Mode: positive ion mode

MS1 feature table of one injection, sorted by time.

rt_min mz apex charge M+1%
11.83 112.517 2.4e1 - -
11.83 145.970 1.0e1 - -
11.84 153.981 8.1e0 - -
11.85 241.888 1.7e1 - -
11.85 337.267 9.1e0 - -
11.86 154.994 2.5e1 - -
11.86 100.011 1.3e1 - -
11.86 753.491 1.0e1 - -
11.86 182.189 8.1e0 - -
11.87 141.961 6.1e1 - -
11.87 496.338 5.2e1 1 41
11.90 113.965 4.7e1 - -
11.90 128.954 2.4e1 - -
11.91 113.015 2.3e1 - -
11.91 112.966 1.2e1 - -
11.91 258.881 1.1e1 - -
11.91 454.379 9.0e0 - -
11.91 186.962 4.2e1 - -
11.91 143.960 3.7e1 - -
11.91 130.964 2.1e1 - -
11.91 140.996 2.0e1 - -
11.92 182.974 2.1e1 - -
11.92 142.985 8.9e0 - -
11.92 487.153 8.1e0 - -
11.93 489.260 6.1e1 - -
11.93 101.071 1.3e1 - -
11.93 125.969 8.7e0 - -
11.94 507.270 4.1e1 - -
11.94 261.220 1.8e1 - -
11.95 433.232 3.5e1 - -
11.95 138.978 8.1e0 - -
11.96 616.460 4.7e1 - -
11.96 471.242 2.6e1 - -
11.96 143.956 2.4e1 - -
11.96 465.262 9.1e0 - -
11.97 101.078 1.5e1 - -
11.97 366.370 4.0e1 - -
11.97 243.883 1.5e1 - -
11.97 578.398 9.1e0 - -
11.98 545.379 1.0e1 - -
11.98 481.374 8.8e0 - -
11.99 139.989 5.4e1 - -
12.00 156.986 1.0e1 - -
12.01 511.389 3.2e1 - -
12.02 512.412 4.0e1 1 23
12.02 128.950 2.6e1 - -
12.02 153.988 1.0e1 - -
12.02 489.338 5.8e1 - -
12.02 112.961 1.2e1 - -
12.03 469.393 2.6e1 - -
12.03 159.967 1.1e1 - -
12.04 143.961 3.6e1 - -
12.04 223.984 1.2e1 - -
12.04 394.351 1.1e1 - -
12.05 322.299 3.2e1 - -
12.07 402.296 6.1e1 - -
12.07 425.366 4.3e1 - -
12.07 186.968 4.0e1 - -
12.07 322.293 2.1e1 - -
12.08 352.302 4.0e1 - -
12.08 437.346 1.5e1 - -
12.08 125.967 1.0e1 - -
12.09 184.987 4.5e1 - -
12.09 100.015 1.3e1 - -
12.10 149.950 8.7e0 - -
12.10 100.956 8.1e0 - -
12.10 114.963 8.1e0 - -
12.11 349.294 2.8e1 - -
12.11 158.008 1.3e1 - -
12.12 111.520 4.3e1 - -
12.12 393.316 2.4e1 - -
12.12 145.952 2.1e1 - -
12.12 130.968 1.9e1 - -
12.12 528.421 9.1e0 - -
12.13 100.010 1.4e1 - -
12.13 114.015 1.0e1 - -
12.13 542.430 9.1e0 - -
12.13 305.264 1.5e1 - -
12.13 101.012 1.0e1 - -
12.14 322.287 9.1e0 - -
12.15 144.987 8.1e0 - -
12.16 415.298 3.6e1 - -
12.16 394.353 2.7e1 - -
12.16 142.994 1.4e1 - -
12.16 101.507 1.1e1 - -
12.17 110.018 3.8e1 - -
12.17 262.142 2.9e1 - -
12.17 137.966 1.3e1 - -
12.18 371.282 3.3e1 - -
12.18 336.305 2.0e1 - -
12.19 145.954 2.0e1 - -
12.19 161.096 1.0e1 - -
12.19 327.250 1.7e1 - -
12.20 113.966 4.7e1 - -
12.20 141.959 4.6e1 - -
12.20 143.959 3.2e1 - -
12.20 112.517 2.3e1 - -
12.20 597.306 1.8e1 - -
12.20 243.885 1.8e1 - -
12.22 579.287 4.2e1 - -
12.22 184.985 3.3e1 - -
12.23 537.341 1.6e1 - -
12.23 159.965 8.1e0 - -
12.24 383.278 7.1e0 - -
12.24 449.286 1.6e1 - -
12.24 144.982 1.6e1 - -
12.24 393.312 1.4e1 - -
12.24 169.980 9.1e0 - -
12.25 113.964 4.4e1 - -
12.26 125.966 8.1e0 - -
12.27 498.416 9.1e0 - -
12.28 350.319 1.5e1 - -
12.28 114.016 8.1e0 - -
12.29 158.961 5.7e1 - -
12.29 101.007 9.0e0 - -
12.30 184.983 3.5e1 - -
12.30 115.965 3.2e1 - -
12.30 100.012 1.7e1 - -
12.30 165.986 1.5e1 - -
12.31 141.957 4.5e1 - -
12.31 371.270 1.7e1 - -
12.31 415.226 1.0e1 - -
12.31 159.964 1.0e1 - -
12.32 111.983 9.4e0 - -
12.32 556.431 9.1e0 - -
12.34 130.965 1.8e1 - -
12.34 156.990 1.0e1 - -
12.36 140.995 2.9e1 - -
12.38 142.984 1.7e1 - -
12.40 349.281 1.1e1 - -
12.41 143.959 4.6e1 - -
12.41 184.983 3.6e1 - -
12.41 145.953 1.7e1 - -
12.41 223.987 1.3e1 - -
12.41 101.509 1.0e1 - -
12.42 111.522 3.0e1 - -
12.42 165.984 1.9e1 - -
12.44 128.954 2.1e1 - -
12.45 243.885 2.2e1 - -
12.46 158.961 4.2e1 - -
12.46 110.018 3.9e1 - -
12.46 100.012 1.7e1 - -
12.46 125.967 1.0e1 - -
12.47 517.376 1.0e1 - -
12.47 153.953 8.1e0 - -
12.48 366.369 3.2e1 - -
12.48 137.963 1.1e1 - -
12.49 480.301 2.3e1 - -
12.50 111.519 4.2e1 - -
12.50 141.989 2.1e1 - -
12.50 125.960 8.1e0 - -
12.51 158.964 4.2e1 1 17
12.51 523.348 2.9e1 - -
12.51 156.990 1.6e1 - -
12.51 158.005 1.4e1 - -
12.51 496.402 7.9e0 - -
12.52 182.972 2.9e1 - -
12.54 113.965 3.9e1 - -
12.56 143.962 4.5e1 - -
12.57 556.434 1.5e1 - -
12.57 159.970 9.1e0 - -
12.57 336.309 7.1e0 - -
12.58 512.413 3.1e1 - -
12.60 241.883 2.7e1 - -
12.60 178.995 8.7e0 - -
12.61 517.367 1.9e1 - -
12.61 140.955 1.8e1 - -
12.61 125.970 1.5e1 - -
12.63 100.008 1.3e1 - -
12.63 137.960 1.5e1 - -
12.66 468.387 3.1e1 - -
12.67 101.072 1.6e1 - -
12.67 140.948 1.0e1 - -
12.68 128.951 2.0e1 - -
12.68 451.357 1.6e1 - -
12.69 182.965 2.6e1 - -
12.70 241.888 2.8e1 - -
12.70 101.009 9.0e0 - -
12.71 158.961 4.5e1 - -
12.71 111.981 8.4e0 - -
12.72 113.015 2.8e1 - -
12.73 139.987 6.2e1 - -
12.73 101.505 1.2e1 - -
12.73 130.968 1.0e1 - -
12.74 117.957 1.4e1 - -
12.74 145.953 2.4e1 - -
12.74 125.964 7.9e0 - -
12.78 128.952 2.2e1 - -
12.78 468.389 2.0e1 - -
12.79 140.954 9.6e0 - -
12.80 117.961 1.0e1 - -
12.81 140.994 3.1e1 - -
12.81 112.965 1.1e1 - -
12.82 184.984 4.9e1 - -
12.82 407.334 2.3e1 - -
12.82 101.067 1.6e1 - -
12.83 143.960 5.4e1 - -
12.83 100.011 1.9e1 - -
12.84 128.954 1.9e1 - -
12.85 156.991 1.3e1 - -
12.85 100.964 8.1e0 - -
12.86 363.308 2.9e1 - -
12.86 241.882 2.8e1 - -
12.86 138.976 1.6e1 - -
12.88 141.958 4.9e1 - -
12.88 125.964 8.1e0 - -
12.90 340.355 5.0e1 - -
12.90 385.297 4.0e1 - -
12.90 335.260 2.5e1 - -
12.90 112.517 3.5e1 - -
12.90 243.882 2.7e1 - -
12.91 385.288 3.8e1 - -
12.91 142.990 1.9e1 - -
12.91 130.971 1.1e1 - -
12.91 114.010 8.0e0 - -
12.92 115.965 3.9e1 - -
12.92 117.957 1.9e1 - -
12.93 158.001 1.0e1 - -
12.94 101.005 9.1e0 - -
12.95 184.983 4.6e1 - -
12.95 258.905 1.2e1 - -
12.95 154.970 2.1e1 - -
12.95 424.353 1.3e1 - -
12.96 128.949 2.2e1 - -
12.97 313.908 1.2e1 - -
12.97 140.951 1.0e1 - -
12.98 473.267 2.9e1 - -
12.98 545.380 1.3e1 - -
12.99 531.268 2.3e1 - -
12.99 241.884 2.3e1 - -
12.99 565.200 1.7e1 - -
13.01 113.017 2.7e1 - -
13.01 137.964 1.2e1 - -
13.01 570.446 1.3e1 - -
13.01 614.498 9.1e0 - -
13.02 243.888 2.9e1 - -
13.02 341.353 2.2e1 - -
13.03 138.977 1.7e1 - -
13.04 101.067 1.8e1 - -
13.06 108.960 9.1e0 - -
13.06 101.009 1.1e1 - -
13.07 140.995 4.2e1 - -
13.07 141.955 3.4e1 - -
13.08 184.987 5.3e1 - -
13.08 130.966 1.3e1 - -
13.08 526.424 1.2e1 - -
13.08 101.507 1.1e1 - -
13.11 140.993 3.4e1 - -
13.11 165.986 2.1e1 - -
13.11 100.009 1.5e1 - -
13.12 223.988 2.1e1 - -
13.12 341.366 2.0e1 - -
13.12 614.485 1.1e1 - -
13.12 545.390 1.0e1 - -
13.12 117.958 1.5e1 - -
13.13 102.123 7.1e0 - -
13.14 570.462 1.8e1 - -
13.14 112.961 9.7e0 - -
13.14 274.867 7.1e0 - -
13.15 100.013 1.8e1 - -
13.15 142.988 1.7e1 - -
13.15 114.014 1.0e1 - -
13.15 380.333 9.1e0 - -
13.16 158.962 3.5e1 - -
13.16 113.014 3.1e1 - -
13.17 353.269 2.6e1 - -
13.18 115.964 3.4e1 - -
13.18 165.991 1.6e1 - -
13.19 113.966 2.6e1 - -
13.20 140.991 3.5e1 - -
13.21 556.441 7.1e0 - -
13.23 101.510 1.1e1 - -
13.25 186.972 3.8e1 - -
13.25 145.949 2.1e1 - -
13.26 182.958 2.7e1 - -
13.27 158.958 2.4e1 1 17
13.27 341.365 1.6e1 - -
13.28 102.131 7.1e0 - -
13.28 144.984 9.5e0 - -
13.30 140.993 3.7e1 - -
13.30 113.965 3.5e1 - -
13.31 241.887 2.6e1 - -
13.31 417.237 2.6e1 - -
13.31 167.985 9.1e0 - -
13.31 112.966 8.1e0 - -
13.33 243.884 3.2e1 - -
13.33 263.241 1.2e1 - -
13.34 468.378 8.1e0 - -
13.35 184.983 5.8e1 - -
13.35 101.505 1.5e1 - -
13.37 143.962 5.8e1 - -
13.39 115.967 3.4e1 - -
13.40 154.961 1.0e1 - -
13.41 145.955 2.4e1 - -
13.42 141.960 3.8e1 - -
13.42 336.321 3.0e1 - -
13.42 223.989 2.6e1 - -
13.43 165.989 2.1e1 - -
13.44 140.995 3.5e1 - -
13.45 142.989 1.4e1 - -
13.45 154.965 1.7e1 - -
13.46 245.878 1.5e1 - -
13.46 101.070 1.5e1 - -
13.46 156.984 1.4e1 - -
13.47 111.520 5.8e1 - -
13.47 140.958 1.2e1 - -
13.48 184.986 5.5e1 - -
13.48 417.236 1.4e1 - -
13.48 256.914 1.3e1 - -
13.48 182.186 9.1e0 - -
13.48 161.974 8.1e0 - -
13.49 223.989 1.7e1 - -
13.50 114.015 1.2e1 - -
13.50 144.992 9.1e0 - -
13.51 145.958 2.3e1 - -
13.51 274.861 8.1e0 - -
13.52 113.015 3.4e1 - -
13.52 125.968 1.1e1 - -
13.52 128.952 1.1e1 - -
13.53 243.887 3.8e1 - -
13.53 110.018 2.5e1 - -
13.53 101.072 1.7e1 - -
13.53 101.506 1.6e1 - -
13.53 531.360 8.1e0 - -
13.54 241.882 3.5e1 - -
13.55 140.993 5.3e1 - -
13.55 100.957 1.3e1 - -
13.56 184.988 5.3e1 - -
13.56 790.583 1.0e1 - -
13.56 422.376 8.7e0 - -
13.57 100.009 2.0e1 - -
13.57 128.952 1.1e1 - -
13.57 153.964 1.1e1 - -
13.60 113.966 2.5e1 - -
13.60 158.960 1.9e1 - -
13.61 141.988 3.4e1 - -
13.61 380.337 1.1e1 - -
13.61 102.093 8.1e0 - -
13.61 582.179 1.0e1 - -
13.62 337.277 3.3e1 - -
13.62 114.019 9.1e0 - -
13.63 578.196 2.4e1 - -
13.64 270.597 2.3e1 - -
13.64 641.102 1.7e1 - -
13.64 685.112 1.7e1 - -
13.64 539.696 1.1e1 - -
13.64 377.326 9.1e0 - -
13.65 448.257 5.9e1 - -
13.65 304.979 3.3e1 - -
13.65 506.256 3.0e1 - -
13.65 223.989 2.4e1 - -
13.65 165.990 2.0e1 - -
13.65 145.958 2.0e1 - -
13.65 142.988 1.7e1 - -
13.65 624.199 1.1e1 - -
13.66 182.965 3.4e1 - -
13.66 140.997 3.0e1 - -
13.66 300.978 2.9e1 - -
13.66 711.191 2.7e1 - -
13.66 511.737 1.1e1 - -
13.66 1019.447 9.1e0 - -
13.66 1122.379 9.1e0 - -
13.67 290.607 5.0e1 - -
13.67 271.094 4.5e1 - -
13.67 1022.431 1.8e1 1 78
13.67 141.958 3.0e1 - -
13.67 144.983 1.5e1 - -
13.68 540.194 5.6e1 - -
13.68 537.186 4.5e1 1 38
13.68 1021.468 2.6e1 - -
13.68 110.020 2.3e1 - -
13.69 578.190 2.8e1 - -
13.69 512.221 1.8e1 - -
13.69 292.102 9.1e0 - -
13.69 988.496 8.1e0 - -
13.70 137.963 1.6e1 - -
13.70 624.174 7.7e0 - -
13.71 687.127 9.1e0 - -
13.72 256.920 1.8e1 - -
13.72 580.204 1.2e1 - -
13.72 272.102 7.9e0 - -
13.72 101.508 1.4e1 - -
13.72 640.132 1.3e1 1 62
13.72 466.423 1.1e1 - -
13.74 182.182 9.1e0 - -
13.75 271.088 2.3e1 - -
13.75 101.071 2.0e1 - -
13.75 338.336 1.0e1 - -
13.75 101.505 9.1e0 - -
13.76 380.337 9.4e0 - -
13.76 835.625 8.8e0 - -
13.77 115.965 2.8e1 - -
13.77 110.017 2.3e1 - -
13.77 790.581 2.1e1 - -
13.77 142.992 2.0e1 - -
13.77 399.314 1.6e1 - -
13.77 154.967 1.3e1 - -
13.77 125.969 1.1e1 - -
13.78 512.421 2.5e1 - -
13.78 137.962 8.1e0 - -
